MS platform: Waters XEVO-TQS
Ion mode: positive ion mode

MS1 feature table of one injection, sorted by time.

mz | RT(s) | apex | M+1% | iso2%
118.369 | 501 | 1.2e7 | - | -
710.502 | 501 | 1.2e7 | - | -
710.566 | 501 | 1.2e7 | - | -
666.592 | 501 | 1.1e7 | - | -
710.630 | 501 | 1.1e7 | - | -
797.935 | 501 | 9.8e6 | - | -
490.565 | 504 | 1.1e7 | - | -
401.843 | 504 | 1.1e7 | - | -
577.812 | 507 | 2.0e7 | - | -
534.221 | 507 | 2.0e7 | - | -
622.234 | 507 | 1.8e7 | - | -
533.837 | 507 | 1.8e7 | - | -
621.914 | 507 | 1.6e7 | - | -
665.824 | 507 | 1.4e7 | - | -
622.490 | 507 | 1.4e7 | - | -
534.541 | 507 | 1.4e7 | - | -
534.605 | 507 | 1.2e7 | - | -
401.907 | 507 | 1.1e7 | - | -
387.888 | 507 | 9.1e6 | - | -
578.324 | 510 | 2.0e7 | - | -
534.349 | 510 | 1.9e7 | - | -
490.181 | 510 | 1.8e7 | - | -
490.053 | 510 | 1.8e7 | - | -
339.621 | 510 | 1.1e7 | - | -
754.410 | 510 | 1.1e7 | - | -
665.696 | 510 | 1.1e7 | - | -
250.701 | 514 | 2.0e7 | - | -
253.069 | 514 | 1.8e7 | - | -
622.618 | 514 | 1.2e7 | - | -
750.634 | 514 | 9.5e6 | - | -
666.720 | 514 | 9.4e6 | - | -
621.850 | 517 | 1.6e7 | - | -
665.952 | 517 | 1.5e7 | - | -
489.925 | 517 | 1.4e7 | - | -
666.464 | 517 | 1.4e7 | - | -
710.438 | 517 | 1.3e7 | - | -
753.898 | 517 | 1.1e7 | - | -
267.538 | 517 | 1.0e7 | - | -
798.511 | 517 | 8.7e6 | - | -
578.388 | 520 | 1.7e7 | - | -
533.773 | 520 | 1.6e7 | - | -
621.786 | 520 | 1.4e7 | - | -
445.757 | 520 | 1.3e7 | - | -
753.962 | 520 | 1.2e7 | - | -
798.319 | 520 | 1.0e7 | - | -
253.261 | 520 | 9.8e6 | - | -
534.285 | 523 | 2.0e7 | - | -
577.940 | 523 | 2.0e7 | - | -
577.876 | 523 | 1.9e7 | - | -
622.298 | 523 | 1.9e7 | - | -
710.054 | 523 | 1.6e7 | - | -
666.208 | 523 | 1.6e7 | - | -
490.437 | 523 | 1.5e7 | - | -
665.888 | 523 | 1.5e7 | - | -
577.748 | 523 | 1.5e7 | - | -
621.722 | 523 | 1.4e7 | - | -
797.871 | 523 | 1.1e7 | - | -
622.746 | 523 | 1.0e7 | - | -
270.226 | 523 | 1.0e7 | - | -
578.004 | 526 | 2.0e7 | - | -
666.144 | 526 | 1.7e7 | - | -
489.733 | 526 | 1.4e7 | - | -
446.077 | 526 | 1.3e7 | - | -
710.310 | 526 | 1.3e7 | - | -
117.729 | 526 | 1.1e7 | - | -
533.645 | 526 | 1.1e7 | - | -
118.241 | 529 | 1.8e7 | - | -
490.117 | 529 | 1.7e7 | - | -
489.797 | 529 | 1.7e7 | - | -
446.205 | 529 | 1.6e7 | - | -
446.269 | 529 | 1.5e7 | - | -
445.949 | 529 | 1.4e7 | - | -
446.013 | 529 | 1.4e7 | - | -
445.885 | 529 | 1.2e7 | - | -
754.538 | 529 | 9.1e6 | - | -
534.477 | 533 | 1.7e7 | - | -
150.381 | 533 | 1.6e7 | - | -
754.090 | 533 | 1.3e7 | - | -
754.026 | 533 | 1.2e7 | - | -
798.575 | 533 | 1.1e7 | - | -
578.772 | 533 | 1.1e7 | - | -
178.870 | 533 | 9.6e6 | - | -
533.901 | 536 | 2.0e7 | - | -
490.309 | 536 | 1.8e7 | - | -
666.080 | 536 | 1.6e7 | - | -
666.336 | 536 | 1.5e7 | - | -
709.925 | 536 | 1.3e7 | - | -
754.282 | 536 | 1.1e7 | - | -
798.063 | 536 | 9.9e6 | - | -
179.254 | 536 | 9.8e6 | - | -
178.934 | 536 | 9.7e6 | - | -
162.161 | 536 | 9.5e6 | - | -
622.042 | 539 | 2.0e7 | - | -
533.709 | 539 | 1.6e7 | - | -
666.400 | 539 | 1.5e7 | - | -
179.062 | 542 | 1.2e7 | - | -
179.126 | 548 | 1.2e7 | - | -
269.586 | 548 | 1.1e7 | - | -
341.861 | 552 | 1.6e7 | - | -
341.925 | 552 | 1.5e7 | - | -
341.605 | 552 | 1.4e7 | - | -
341.989 | 552 | 1.4e7 | - | -
487.877 | 555 | 1.9e7 | - | -
388.528 | 555 | 1.4e7 | - | -
687.523 | 558 | 2.1e7 | - | -
687.715 | 558 | 2.0e7 | - | -
687.907 | 558 | 1.9e7 | - | -
688.163 | 558 | 1.8e7 | - | -
687.971 | 558 | 1.8e7 | - | -
687.843 | 558 | 1.6e7 | - | -
799.727 | 561 | 2.0e7 | - | -
799.407 | 564 | 2.1e7 | - | -
800.047 | 564 | 2.1e7 | - | -
516.682 | 564 | 2.1e7 | - | -
762.475 | 564 | 2.0e7 | - | -
836.274 | 571 | 2.0e7 | - | -
542.734 | 574 | 1.5e7 | - | -
571.091 | 577 | 2.0e7 | - | -
542.670 | 577 | 1.8e7 | - | -
571.027 | 580 | 2.1e7 | - | -
570.963 | 580 | 2.1e7 | - | -
571.603 | 580 | 1.6e7 | - | -
571.155 | 583 | 2.0e7 | - | -
571.219 | 583 | 1.9e7 | - | -
571.283 | 583 | 1.8e7 | - | -
569.875 | 583 | 1.8e7 | - | -
571.475 | 583 | 1.7e7 | - | -
571.731 | 583 | 1.5e7 | - | -
571.411 | 586 | 1.8e7 | - | -
571.347 | 590 | 1.9e7 | - | -
571.539 | 593 | 2.0e7 | - | -
487.941 | 624 | 1.5e7 | - | -
537.357 | 634 | 2.1e7 | - | -
761.387 | 634 | 1.6e7 | - | -
761.323 | 637 | 1.6e7 | - | -
537.549 | 640 | 2.1e7 | - | -
613.273 | 640 | 1.7e7 | - | -
537.805 | 643 | 1.9e7 | - | -
537.742 | 643 | 1.9e7 | - | -
537.677 | 643 | 1.9e7 | - | -
537.869 | 647 | 1.9e7 | - | -
359.594 | 656 | 1.9e7 | - | -
541.902 | 656 | 1.6e7 | - | -
834.802 | 656 | 1.6e7 | - | -
613.145 | 659 | 2.1e7 | - | -
326.305 | 659 | 1.5e7 | - | -
537.421 | 662 | 2.1e7 | - | -
537.485 | 662 | 2.0e7 | - | -
538.126 | 662 | 1.9e7 | - | -
613.209 | 662 | 1.9e7 | - | -
609.305 | 662 | 1.7e7 | - | -
683.298 | 662 | 1.7e7 | - | -
537.998 | 666 | 1.9e7 | - | -
538.061 | 666 | 1.9e7 | - | -
538.254 | 666 | 1.7e7 | - | -
542.670 | 666 | 1.6e7 | - | -
538.190 | 669 | 1.9e7 | - | -
537.613 | 672 | 1.8e7 | - | -
402.355 | 681 | 1.6e7 | - | -
488.389 | 707 | 1.5e7 | - | -
326.498 | 707 | 1.5e7 | - | -
402.227 | 710 | 1.5e7 | - | -
268.114 | 729 | 1.4e7 | - | -
402.035 | 735 | 1.4e7 | - | -
538.190 | 735 | 1.3e7 | - | -
387.760 | 738 | 1.4e7 | - | -
485.700 | 741 | 1.5e7 | - | -
268.178 | 751 | 1.3e7 | - | -
761.131 | 751 | 1.3e7 | - | -
268.242 | 783 | 1.5e7 | - | -
387.760 | 783 | 1.4e7 | - | -
268.178 | 783 | 1.4e7 | - | -
268.050 | 783 | 1.4e7 | - | -
326.113 | 783 | 1.4e7 | - | -
761.067 | 786 | 1.4e7 | - | -
326.177 | 789 | 1.4e7 | - | -
485.700 | 792 | 1.3e7 | - | -
834.418 | 795 | 1.3e7 | - | -
570.003 | 802 | 1.7e7 | - | -
240.586 | 805 | 1.4e7 | - | -
542.734 | 805 | 1.4e7 | - | -
571.219 | 805 | 1.3e7 | - | -
761.003 | 811 | 1.5e7 | - | -
536.909 | 811 | 1.4e7 | - | -
761.131 | 817 | 1.4e7 | - | -
488.069 | 821 | 1.4e7 | - | -
488.197 | 821 | 1.3e7 | - | -
488.325 | 821 | 1.3e7 | - | -
180.727 | 824 | 1.5e7 | - | -
488.133 | 827 | 1.2e7 | - | -
268.370 | 830 | 1.5e7 | - | -
761.003 | 840 | 1.5e7 | - | -
326.561 | 840 | 1.4e7 | - | -
687.267 | 840 | 1.3e7 | - | -
326.626 | 846 | 1.3e7 | - | -
542.670 | 849 | 1.4e7 | - | -
268.050 | 852 | 1.3e7 | - | -
268.242 | 855 | 1.4e7 | - | -
268.178 | 862 | 1.4e7 | - | -
180.663 | 865 | 1.5e7 | - | -
571.411 | 865 | 1.4e7 | - | -
268.114 | 865 | 1.3e7 | - | -
488.069 | 871 | 1.3e7 | - | -
612.569 | 881 | 1.2e7 | - | -
